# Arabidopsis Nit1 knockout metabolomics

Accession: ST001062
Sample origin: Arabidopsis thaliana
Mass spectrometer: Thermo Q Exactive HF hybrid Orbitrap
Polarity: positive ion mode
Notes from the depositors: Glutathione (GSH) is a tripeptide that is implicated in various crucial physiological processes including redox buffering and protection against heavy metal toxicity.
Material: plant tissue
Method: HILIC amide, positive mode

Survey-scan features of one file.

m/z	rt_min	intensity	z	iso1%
267.111	7.36	1.3e6	-	-
543.148	7.36	1.0e6	-	-
197.033	7.38	6.7e6	1	7
181.058	7.38	5.3e6	1	4
145.050	7.38	2.1e6	-	-
141.066	7.38	7.9e6	1	5
227.043	7.38	1.9e6	-	-
284.090	7.38	1.7e6	1	10
246.134	7.38	9.5e5	-	-
100.076	7.39	5.5e6	-	-
375.092	7.40	5.5e6	1	18
160.097	7.40	1.2e6	-	-
413.048	7.40	7.2e6	1	19
380.077	7.40	2.1e6	1	23
127.039	7.40	1.9e6	-	-
379.083	7.40	1.7e6	-	-
363.069	7.40	1.4e6	-	-
248.032	7.40	1.0e6	-	-
492.148	7.40	9.8e5	1	19
427.164	7.40	9.6e5	-	-
465.120	7.40	9.6e5	-	-
131.129	7.41	5.4e6	1	7
88.076	7.41	5.2e6	-	-
253.059	7.41	5.1e6	1	10
175.119	7.41	3.6e6	-	-
397.075	7.41	2.7e6	1	16
234.020	7.41	1.6e6	-	-
291.167	7.41	1.3e6	-	-
215.102	7.41	1.3e6	-	-
163.090	7.41	1.1e6	-	-
191.121	7.41	1.0e6	-	-
219.037	7.41	9.7e5	-	-
100.076	7.42	5.3e6	-	-
305.121	7.42	4.4e6	1	13
221.031	7.42	3.0e6	-	-
237.085	7.42	1.6e6	-	-
319.079	7.42	1.6e6	1	8
405.116	7.42	1.1e6	1	19
350.086	7.43	2.3e6	-	-
553.180	7.43	1.4e6	1	27
244.079	7.44	3.2e6	-	-
200.032	7.44	2.0e6	-	-
249.037	7.44	1.6e6	-	-
359.085	7.44	1.3e6	1	15
383.116	7.44	1.3e6	1	20
74.097	7.45	5.2e6	-	-
124.087	7.45	3.0e6	1	7
184.058	7.45	1.7e6	-	-
130.050	7.45	1.5e6	-	-
356.157	7.45	1.2e6	-	-
198.097	7.46	4.4e6	-	-
201.171	7.46	2.5e6	-	-
85.029	7.46	2.2e6	-	-
289.987	7.46	1.2e6	-	-
214.075	7.46	7.0e6	1	7
252.030	7.46	6.5e6	1	6
100.076	7.46	5.5e6	-	-
72.045	7.46	2.8e6	-	-
236.057	7.46	2.7e6	-	-
274.012	7.46	2.7e6	-	-
134.081	7.47	3.5e6	-	-
74.097	7.48	5.3e6	-	-
88.076	7.48	4.9e6	-	-
349.090	7.48	4.0e6	-	-
217.051	7.50	8.5e6	1	7
339.048	7.50	4.6e6	1	16
323.074	7.50	2.5e6	1	19
199.181	7.50	1.5e6	-	-
242.043	7.50	1.4e6	-	-
118.065	7.50	1.2e6	-	-
553.180	7.51	4.8e6	-	-
145.050	7.51	3.4e6	-	-
537.206	7.51	3.2e6	-	-
147.090	7.51	2.2e6	-	-
237.087	7.51	1.6e6	-	-
527.984	7.51	1.6e6	-	-
188.128	7.51	1.3e6	-	-
277.122	7.51	1.3e6	-	-
332.134	7.51	1.3e6	-	-
246.134	7.51	5.5e6	1	11
490.028	7.51	5.0e6	1	16
240.127	7.51	3.8e6	1	11
410.071	7.51	2.8e6	1	14
474.054	7.51	2.4e6	1	15
286.150	7.51	2.2e6	1	10
314.145	7.51	2.0e6	1	13
127.039	7.51	2.0e6	1	6
204.087	7.51	1.9e6	-	-
515.224	7.51	1.5e6	1	18
245.150	7.51	1.5e6	-	-
196.064	7.51	1.2e6	-	-
163.060	7.51	1.2e6	-	-
310.129	7.51	1.2e6	-	-
284.062	7.51	1.0e6	-	-
149.063	7.51	1.0e6	-	-
318.119	7.51	1.0e6	-	-
339.093	7.51	9.9e5	-	-
346.150	7.51	9.9e5	-	-
142.086	7.51	9.7e5	-	-
452.072	7.52	8.5e6	1	15
353.171	7.52	6.6e6	1	19
115.087	7.52	6.4e6	-	-
158.081	7.52	3.8e6	1	8
142.069	7.52	3.1e6	-	-
394.097	7.52	2.0e6	1	13
219.134	7.52	1.4e6	-	-
139.039	7.52	1.4e6	-	-
96.081	7.52	1.3e6	-	-
184.074	7.52	1.1e6	-	-
97.089	7.52	1.1e6	-	-
176.092	7.52	1.1e6	-	-
192.051	7.52	1.0e6	-	-
497.129	7.52	1.0e6	1	16
203.139	7.53	2.6e6	-	-
120.066	7.53	1.9e6	-	-
178.053	7.53	9.7e5	-	-
299.056	7.53	6.2e6	1	9
349.090	7.53	4.8e6	1	14
378.140	7.53	2.4e6	1	22
72.081	7.53	2.2e6	-	-
102.055	7.53	2.1e6	-	-
565.136	7.53	1.7e6	-	-
512.010	7.53	1.7e6	-	-
554.184	7.53	1.1e6	-	-
510.182	7.53	1.1e6	1	23
215.150	7.53	1.0e6	-	-
383.095	7.54	6.7e6	1	16
182.081	7.54	5.8e6	1	10
146.165	7.54	3.8e6	-	-
249.037	7.54	2.6e6	-	-
337.012	7.54	1.7e6	-	-
527.180	7.54	1.4e6	1	28
133.110	7.54	1.1e6	-	-
333.116	7.55	2.8e6	1	17
250.015	7.55	8.1e6	-	-
375.153	7.55	2.4e6	1	18
321.038	7.55	2.2e6	1	10
130.086	7.55	1.7e6	-	-
220.064	7.55	1.3e6	-	-
184.058	7.55	9.5e5	-	-
291.105	7.56	8.3e6	1	10
74.097	7.56	5.9e6	-	-
308.122	7.56	4.9e6	1	13
258.114	7.56	4.3e6	-	-
236.132	7.56	4.1e6	1	10
329.138	7.56	1.7e6	-	-
257.117	7.56	1.3e6	-	-
212.054	7.56	1.2e6	-	-
116.065	7.56	1.0e6	-	-
319.100	7.57	6.8e6	1	11
70.065	7.57	6.0e6	-	-
497.994	7.57	3.8e6	1	15
86.060	7.57	3.0e6	-	-
154.095	7.57	1.3e6	-	-
182.061	7.57	1.7e6	-	-
90.977	7.58	7.1e6	-	-
226.952	7.59	5.3e6	-	-
362.071	7.59	5.0e6	1	18
162.050	7.59	4.9e6	1	6
132.048	7.59	4.1e6	-	-
550.008	7.59	3.4e6	1	19
324.010	7.59	1.2e6	-	-
348.055	7.59	1.0e6	-	-
228.022	7.59	9.9e5	-	-
617.995	7.59	9.7e5	-	-
256.023	7.59	8.1e6	1	6
70.065	7.59	7.6e6	-	-
158.964	7.59	2.5e6	-	-
184.040	7.59	1.7e6	-	-
200.975	7.59	1.5e6	-	-
242.985	7.59	1.3e6	-	-
200.018	7.59	1.1e6	-	-
366.066	7.59	9.8e5	-	-
221.004	7.60	4.7e6	1	9
225.035	7.60	2.7e6	1	6
271.040	7.60	1.3e6	-	-
177.156	7.61	8.3e6	-	-
64.016	7.61	5.8e6	-	-
87.044	7.61	5.0e6	1	7
468.004	7.61	3.3e6	1	18
274.090	7.61	2.0e6	-	-
195.024	7.61	1.6e6	-	-
180.074	7.61	1.3e6	-	-
218.028	7.61	1.2e6	-	-
138.053	7.61	5.7e6	-	-
162.058	7.61	5.7e6	-	-
130.086	7.61	4.8e6	-	-
236.072	7.61	4.5e6	-	-
114.037	7.61	1.8e6	-	-
86.060	7.62	7.0e6	-	-
178.036	7.62	6.6e6	1	7
178.993	7.62	4.8e6	-	-
154.168	7.62	2.4e6	-	-
342.176	7.62	2.3e6	-	-
276.003	7.62	2.2e6	-	-
192.030	7.62	2.0e6	-	-
258.114	7.62	1.8e6	-	-
693.072	7.62	1.8e6	-	-
182.079	7.62	1.6e6	-	-
446.022	7.62	1.4e6	-	-
